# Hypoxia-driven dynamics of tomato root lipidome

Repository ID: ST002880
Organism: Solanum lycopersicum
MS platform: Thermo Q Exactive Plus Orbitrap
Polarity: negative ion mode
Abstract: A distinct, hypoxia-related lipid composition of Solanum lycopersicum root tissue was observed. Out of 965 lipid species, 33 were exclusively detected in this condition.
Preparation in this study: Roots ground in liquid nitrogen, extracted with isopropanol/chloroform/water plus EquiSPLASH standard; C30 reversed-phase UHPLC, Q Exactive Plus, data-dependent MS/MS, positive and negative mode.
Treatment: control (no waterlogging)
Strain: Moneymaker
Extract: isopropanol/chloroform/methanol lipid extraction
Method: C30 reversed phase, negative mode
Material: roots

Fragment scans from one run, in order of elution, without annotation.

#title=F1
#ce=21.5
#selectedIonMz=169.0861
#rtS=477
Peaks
    117.8364; 9
    125.0958; 100
    169.0859; 47

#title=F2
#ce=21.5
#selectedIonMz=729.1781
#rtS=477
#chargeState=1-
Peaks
    70.9447; 15
    70.9488; 4
    91.0205; 28
    95.8590; 2
    165.0397; 100
    223.0272; 16
    239.0595; 17
    293.2080; 3
    297.0471; 3
    313.0782; 3

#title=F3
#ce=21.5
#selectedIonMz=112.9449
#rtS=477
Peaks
    68.9942; 100

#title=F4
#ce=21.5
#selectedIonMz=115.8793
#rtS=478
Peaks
    99.9243; 100
    115.8787; 6

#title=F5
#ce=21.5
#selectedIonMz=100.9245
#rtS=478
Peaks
    99.9243; 38
    100.8955; 1
    100.9025; 1
    100.9245; 46
    100.9321; 100
    100.9653; 1

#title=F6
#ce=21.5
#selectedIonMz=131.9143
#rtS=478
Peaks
    99.9242; 14
    100.9321; 6
    115.9193; 100

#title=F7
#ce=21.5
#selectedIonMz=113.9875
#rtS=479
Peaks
    68.9942; 100
    69.9976; 98
    97.9300; 36
    113.9876; 17

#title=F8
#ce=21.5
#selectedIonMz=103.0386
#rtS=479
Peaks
    57.0331; 40
    69.8916; 100
    74.9792; 8
    94.9771; 9
    99.9241; 14
    100.9244; 53
    103.0385; 17

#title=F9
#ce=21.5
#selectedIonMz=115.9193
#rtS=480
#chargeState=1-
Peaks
    99.9243; 10
    115.9193; 100

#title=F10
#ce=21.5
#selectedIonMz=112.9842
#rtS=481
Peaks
    68.9942; 100
    112.9842; 10

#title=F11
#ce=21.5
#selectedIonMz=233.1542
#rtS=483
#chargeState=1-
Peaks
    51.0007; 1
    83.0485; 2
    233.1543; 100

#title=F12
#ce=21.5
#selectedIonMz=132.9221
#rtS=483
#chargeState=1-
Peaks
    100.9321; 8
    115.9193; 100
    116.9195; 5
    132.9221; 20

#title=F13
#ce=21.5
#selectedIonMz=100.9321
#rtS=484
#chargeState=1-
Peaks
    83.9295; 1
    100.9321; 100

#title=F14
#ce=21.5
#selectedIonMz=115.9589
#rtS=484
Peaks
    99.9242; 100
    100.9244; 5

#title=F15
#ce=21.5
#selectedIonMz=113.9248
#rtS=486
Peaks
    67.9129; 1
    68.9942; 18
    69.9975; 15
    71.1005; 4
    71.1042; 1
    84.0522; 1
    97.9298; 10
    113.9248; 100

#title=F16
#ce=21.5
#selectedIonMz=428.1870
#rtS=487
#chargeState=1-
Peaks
    64.9673; 2
    99.9242; 57
    100.9321; 18
    115.9193; 37
    116.9270; 4
    144.9222; 42
    209.1497; 2
    383.1895; 100

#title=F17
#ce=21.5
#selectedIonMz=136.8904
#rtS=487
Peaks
    93.0330; 5
    93.0439; 2
    136.8904; 100

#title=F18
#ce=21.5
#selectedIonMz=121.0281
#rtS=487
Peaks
    50.7633; 3
    69.3701; 4
    69.8140; 45
    71.4862; 3
    121.0281; 100

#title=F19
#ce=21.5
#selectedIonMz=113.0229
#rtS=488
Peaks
    68.9942; 100

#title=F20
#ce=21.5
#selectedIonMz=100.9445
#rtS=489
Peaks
    99.9243; 27
    100.8950; 1
    100.9019; 1
    100.9246; 25
    100.9321; 100
    100.9657; 1

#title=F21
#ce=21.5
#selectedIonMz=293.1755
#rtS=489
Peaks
    112.9843; 43
    116.9242; 8
    221.1545; 53
    236.1050; 100
    281.0934; 7
    293.1775; 84

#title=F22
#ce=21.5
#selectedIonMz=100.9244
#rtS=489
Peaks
    99.9243; 31
    100.8982; 1
    100.9246; 27
    100.9321; 100
    100.9627; 1

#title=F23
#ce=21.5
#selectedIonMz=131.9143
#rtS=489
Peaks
    99.9242; 9
    100.9321; 4
    115.9193; 100

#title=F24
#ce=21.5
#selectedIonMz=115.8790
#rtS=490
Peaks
    70.9454; 13
    99.9243; 100
    115.8797; 7

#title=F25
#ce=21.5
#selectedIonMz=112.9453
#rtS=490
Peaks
    68.9942; 100

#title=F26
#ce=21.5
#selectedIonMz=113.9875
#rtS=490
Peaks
    59.0482; 4
    68.9942; 100
    69.9976; 85
    71.0313; 14
    71.0355; 6
    97.9298; 56
    113.9881; 19

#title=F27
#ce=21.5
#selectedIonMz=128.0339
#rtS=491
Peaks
    71.2025; 13
    71.2085; 45
    71.2127; 28
    71.2159; 15
    99.9244; 20
    128.0338; 100

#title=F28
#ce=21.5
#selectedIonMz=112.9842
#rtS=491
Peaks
    68.9942; 100
    112.9842; 10

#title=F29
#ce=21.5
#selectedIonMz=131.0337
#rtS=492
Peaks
    70.0697; 12
    70.0739; 21
    71.0614; 3
    72.9827; 3
    87.0436; 9
    98.9372; 4
    99.9242; 32
    113.9249; 100

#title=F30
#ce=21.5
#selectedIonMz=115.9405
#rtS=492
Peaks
    99.9242; 100

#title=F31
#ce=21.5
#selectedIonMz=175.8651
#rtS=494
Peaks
    86.8703; 7
    115.9194; 12
    131.8749; 100

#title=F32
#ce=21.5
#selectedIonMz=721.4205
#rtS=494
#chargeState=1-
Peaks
    105.8916; 2
    182.8483; 2
    458.9142; 2
    635.2507; 2
    721.4203; 100

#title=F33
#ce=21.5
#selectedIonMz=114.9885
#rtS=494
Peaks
    68.9942; 7
    97.9298; 8
    99.9243; 100

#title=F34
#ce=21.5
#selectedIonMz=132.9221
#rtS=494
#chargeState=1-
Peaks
    100.9322; 9
    115.9193; 100
    116.9194; 4
    132.9221; 22

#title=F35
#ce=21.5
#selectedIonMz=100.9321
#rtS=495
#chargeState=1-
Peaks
    99.9243; 24
    100.8979; 1
    100.9246; 19
    100.9320; 100

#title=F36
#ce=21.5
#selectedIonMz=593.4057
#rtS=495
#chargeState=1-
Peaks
    54.1321; 12
    70.4513; 100
    71.6001; 11
    169.2085; 11
    452.4395; 14
    507.8740; 13

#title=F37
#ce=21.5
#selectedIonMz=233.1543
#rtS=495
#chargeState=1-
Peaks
    56.8908; 2
    229.0693; 2
    233.1543; 100

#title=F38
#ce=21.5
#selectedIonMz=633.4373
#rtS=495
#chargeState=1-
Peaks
    71.0488; 50
    71.0529; 100
    87.8720; 26
    115.9484; 26
    255.0529; 30
    279.8280; 26
    488.8000; 30
    568.3158; 29

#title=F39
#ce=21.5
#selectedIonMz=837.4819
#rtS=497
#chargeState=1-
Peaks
    71.8770; 1
    81.8853; 2
    93.0565; 6
    228.0112; 2
    288.0825; 2
    629.7911; 2
    777.5002; 2
    837.4824; 100

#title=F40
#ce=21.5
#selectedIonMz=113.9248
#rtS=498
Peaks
    68.9942; 19
    69.9976; 18
    75.8733; 1
    97.9298; 10
    113.9248; 100

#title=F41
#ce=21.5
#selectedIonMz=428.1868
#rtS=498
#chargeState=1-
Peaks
    99.9243; 59
    100.9323; 18
    115.9193; 37
    116.9278; 4
    144.9220; 39
    383.1892; 100

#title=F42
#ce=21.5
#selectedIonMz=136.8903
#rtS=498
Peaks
    51.9850; 1
    69.0179; 1
    92.1171; 1
    93.0331; 4
    93.0442; 2
    110.1278; 1
    136.8905; 100

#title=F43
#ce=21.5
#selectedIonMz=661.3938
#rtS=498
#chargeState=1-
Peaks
    68.9942; 15
    71.0838; 8
    112.9842; 100

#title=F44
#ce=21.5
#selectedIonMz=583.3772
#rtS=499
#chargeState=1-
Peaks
    112.9842; 100
    154.0146; 58
    431.8159; 64
    545.3926; 72

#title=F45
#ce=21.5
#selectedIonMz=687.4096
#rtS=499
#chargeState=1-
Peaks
    68.9943; 13
    112.9842; 100

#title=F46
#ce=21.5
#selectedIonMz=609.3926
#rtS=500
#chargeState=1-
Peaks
    57.6123; 20
    70.7220; 21
    71.1837; 100
    72.8232; 21
    124.2150; 21
    147.4740; 22
    198.4037; 21
    215.4153; 26
    276.6197; 21

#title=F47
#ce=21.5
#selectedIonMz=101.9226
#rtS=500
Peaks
    99.9243; 100
    101.9226; 72

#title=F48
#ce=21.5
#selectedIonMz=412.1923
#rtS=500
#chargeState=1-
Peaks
    76.0078; 5
    109.0556; 6
    115.9192; 20
    116.9270; 21
    123.8681; 5
    218.8836; 6
    250.0902; 6
    270.8144; 6
    274.2311; 6
    341.3076; 7
    366.1874; 8
    368.1985; 7
    386.2128; 100
    412.1924; 20

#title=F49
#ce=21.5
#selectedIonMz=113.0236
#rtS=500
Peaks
    68.9942; 100

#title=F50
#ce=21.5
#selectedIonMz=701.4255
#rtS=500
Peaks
    68.9943; 15
    69.8926; 33
    98.9606; 3
    112.9842; 100
    127.1060; 3
    162.8331; 3
    219.0499; 3
    222.8555; 2
    317.6635; 3
    455.1589; 3

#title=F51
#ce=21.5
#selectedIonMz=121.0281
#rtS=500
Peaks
    51.1396; 3
    64.9884; 4
    65.5595; 3
    69.3377; 3
    71.2069; 7
    71.2118; 11
    71.2151; 9
    71.2182; 5
    121.0281; 100

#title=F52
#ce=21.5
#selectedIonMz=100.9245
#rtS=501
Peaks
    99.9243; 25
    100.9023; 1
    100.9246; 18
    100.9320; 100
    100.9649; 1

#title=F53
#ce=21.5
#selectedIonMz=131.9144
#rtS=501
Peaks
    70.9249; 3
    99.9243; 7
    100.9322; 7
    115.9193; 100

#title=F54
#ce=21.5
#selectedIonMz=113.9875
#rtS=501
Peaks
    52.9619; 4
    65.0275; 4
    68.9942; 100
    69.9976; 81
    97.9298; 50
    113.9873; 19

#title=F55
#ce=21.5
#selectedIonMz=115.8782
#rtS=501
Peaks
    68.9802; 42
    68.9845; 37
    99.9243; 100
    115.8800; 6

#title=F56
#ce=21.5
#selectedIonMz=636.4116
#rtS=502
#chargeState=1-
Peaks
    61.9868; 100
    84.0325; 5
    91.0871; 6
    139.8388; 6
    286.1837; 6
    316.3246; 6
    326.1506; 6
    527.2859; 7

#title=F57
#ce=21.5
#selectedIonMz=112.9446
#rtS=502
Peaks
    68.9942; 100

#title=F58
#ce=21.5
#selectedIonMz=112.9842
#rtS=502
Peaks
    68.9942; 100
    112.9842; 10

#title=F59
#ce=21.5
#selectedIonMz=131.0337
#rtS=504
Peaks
    56.9510; 3
    71.1017; 7
    71.1059; 9
    85.0641; 4
    87.0435; 12
    99.9243; 27
    113.9248; 100

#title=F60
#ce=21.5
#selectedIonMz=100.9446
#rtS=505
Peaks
    99.9243; 28
    100.8950; 1
    100.9017; 1
    100.9246; 20
    100.9321; 100
    100.9658; 1

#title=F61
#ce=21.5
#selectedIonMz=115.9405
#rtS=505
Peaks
    97.9298; 5
    99.9243; 100

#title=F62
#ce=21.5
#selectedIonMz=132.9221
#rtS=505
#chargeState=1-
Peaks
    100.9321; 10
    115.9193; 100
    116.9196; 4
    132.9221; 20

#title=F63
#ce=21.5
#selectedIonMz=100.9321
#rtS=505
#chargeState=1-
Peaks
    99.9243; 24
    100.8973; 1
    100.9246; 18
    100.9320; 100
